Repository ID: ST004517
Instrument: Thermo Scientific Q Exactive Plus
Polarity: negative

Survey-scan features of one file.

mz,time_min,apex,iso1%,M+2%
426.883,0.67,1.3e5,-,-
634.837,0.67,1.1e5,-,-
536.870,0.67,1.1e5,-,-
616.997,0.69,6.5e5,-,-
489.037,0.69,6.2e5,-,-
601.020,0.69,4.6e5,-,-
277.141,0.70,8.0e5,-,-
260.125,0.70,7.4e5,-,-
274.141,0.70,5.9e5,-,-
436.194,0.70,3.6e5,-,-
335.158,0.71,6.2e5,-,-
233.151,0.71,5.9e5,-,-
347.216,0.71,5.4e5,-,-
226.966,0.71,5.2e5,-,-
261.146,0.71,3.9e5,-,-
155.059,0.71,3.4e5,-,-
110.072,0.71,3.1e5,-,-
316.115,0.71,1.8e5,-,-
259.064,0.73,5.9e5,-,-
93.046,0.73,4.1e5,-,-
156.078,0.73,3.3e5,-,-
174.102,0.73,3.1e5,-,-
359.944,0.73,2.5e5,-,-
328.128,0.74,8.1e5,-,-
287.136,0.75,1.1e6,-,-
217.120,0.75,9.6e5,-,-
268.104,0.75,9.6e5,-,-
239.017,0.75,8.4e5,-,-
178.072,0.75,8.0e5,-,-
230.151,0.75,6.7e5,-,-
247.130,0.75,2.2e5,-,-
222.062,0.77,8.8e5,-,-
299.136,0.77,5.5e5,-,-
334.126,0.77,4.4e5,-,-
323.146,0.77,3.4e5,-,-
286.104,0.77,2.1e5,-,-
208.083,0.77,2.0e5,-,-
293.136,0.77,2.0e5,-,-
516.205,0.78,1.0e6,-,-
190.036,0.78,1.0e6,-,-
